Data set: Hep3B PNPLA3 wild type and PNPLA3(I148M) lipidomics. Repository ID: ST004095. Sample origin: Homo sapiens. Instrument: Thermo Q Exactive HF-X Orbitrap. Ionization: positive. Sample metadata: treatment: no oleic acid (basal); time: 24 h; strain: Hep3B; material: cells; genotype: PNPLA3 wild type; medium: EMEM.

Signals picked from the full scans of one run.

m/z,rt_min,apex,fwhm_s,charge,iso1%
744.4963,10.74,5.3e6,10,-,-
760.6284,10.74,5.1e6,7,1,53
1451.0869,10.74,9.5e5,4,-,-
712.5448,10.76,3.2e6,4,-,-
1444.1762,10.76,1.7e6,6,-,-
706.1787,10.78,1.8e6,5,-,-
1474.0709,10.78,1.2e6,8,-,-
739.6110,10.78,1.2e6,8,-,-
1436.0635,10.78,1.2e6,5,-,-
1486.0847,10.78,1.0e6,7,-,-
722.5534,10.79,3.8e6,6,-,-
1424.0650,10.79,1.6e6,6,1,75
1541.1253,10.79,1.4e6,7,-,-
707.8851,10.79,1.0e6,6,-,-
1538.1142,10.80,5.8e6,12,1,101
1570.0828,10.80,3.7e6,7,1,119
745.4973,10.82,2.2e6,8,-,-
1565.1326,10.82,1.2e6,9,-,-
786.5008,10.83,6.0e6,7,1,53
1441.0946,10.83,3.2e6,10,-,-
1596.0985,10.83,2.2e6,4,1,80
770.7389,10.83,2.1e6,4,-,-
707.6129,10.85,3.9e6,10,-,-
878.5740,10.85,3.5e6,5,-,-
1546.0823,10.85,2.4e6,12,1,68
820.5858,10.86,5.1e6,12,-,-
520.5088,10.86,5.1e6,5,-,-
601.5186,10.86,3.4e6,5,-,-
904.5892,10.86,2.2e6,7,1,84
738.6838,10.86,1.6e6,5,-,-
1519.0533,10.88,1.6e6,4,-,-
628.5393,10.89,1.5e6,5,-,-
821.5882,10.91,2.5e6,10,-,-
732.4328,10.92,4.6e6,6,2,68
732.3884,10.92,2.9e6,11,-,-
1476.0893,10.92,2.1e6,4,-,-
1486.0752,10.92,1.6e6,5,-,-
664.4912,10.94,3.1e6,8,-,-
770.5072,10.94,2.3e6,11,-,-
743.5410,10.94,2.1e6,4,-,-
649.5189,10.95,5.8e6,10,1,52
732.1909,10.95,4.6e6,7,2,94
1580.0675,10.95,2.4e6,4,1,87
1643.1096,10.98,3.6e6,6,1,109
727.7827,10.98,3.4e6,17,-,-
882.6133,10.98,2.5e6,6,-,-
911.5654,10.99,6.8e6,5,1,43
1572.1017,10.99,5.0e6,6,1,83
1488.0977,10.99,4.0e6,11,1,77
739.4001,10.99,3.7e6,13,-,-
678.5434,10.99,3.3e6,12,-,-
1549.1014,10.99,2.6e6,4,-,-
884.6150,11.01,5.0e6,10,1,74
812.5449,11.02,2.4e6,13,-,-
1537.0970,11.02,1.8e6,5,-,-
782.9656,11.04,2.8e6,12,-,-
776.2064,11.05,6.5e6,10,-,-
789.0115,11.05,6.5e6,9,1,45
214.3710,11.05,4.8e6,10,-,-
777.1985,11.05,3.5e6,8,-,-
786.5274,11.05,2.4e6,16,-,-
782.1566,11.05,2.3e6,9,-,-
1513.1040,11.05,1.6e6,7,-,-
764.7125,11.05,1.2e6,8,-,-
214.3667,11.07,4.3e6,25,-,-
797.5873,11.07,2.6e6,18,-,-
778.5369,11.07,2.2e6,10,-,-
748.5254,11.07,1.9e6,6,-,-
302.7909,11.07,1.7e6,26,-,-
1592.1521,11.08,3.6e6,10,-,-
1536.0963,11.08,2.0e6,9,-,-
339.2892,11.10,1.2e6,4,-,-
717.5881,11.11,1.5e6,13,-,-
766.5718,11.11,1.5e6,6,-,-
880.5896,11.13,6.3e6,10,1,60
1590.1481,11.13,6.2e6,11,1,90
862.5591,11.13,2.4e6,7,-,-
603.5342,11.14,7.1e6,10,1,55
863.5621,11.14,3.8e6,8,1,43
830.5680,11.14,2.2e6,9,-,-
712.4920,11.14,1.5e6,4,-,-
1448.0669,11.15,3.4e6,11,1,105
1618.1026,11.15,3.2e6,4,1,97
768.5506,11.15,2.9e6,10,-,-
1568.0844,11.17,3.9e6,5,1,96
1430.0208,11.17,3.6e6,10,-,-
842.5692,11.18,4.1e6,11,1,76
732.6950,11.18,2.1e6,10,-,-
1432.0318,11.18,1.4e6,8,-,-
524.5035,11.21,2.2e6,5,-,-
739.3976,11.21,1.0e6,8,-,-
575.5029,11.23,5.2e6,10,1,50
1553.0580,11.23,1.2e6,5,-,-
1456.0372,11.24,6.2e6,6,1,92
1503.0397,11.24,2.7e6,5,1,76
506.4929,11.24,1.7e6,7,-,-
734.6649,11.26,2.9e6,6,-,-
746.4468,11.26,2.5e6,7,-,-
1493.1256,11.26,2.5e6,14,-,-
1574.1144,11.26,1.7e6,14,1,134
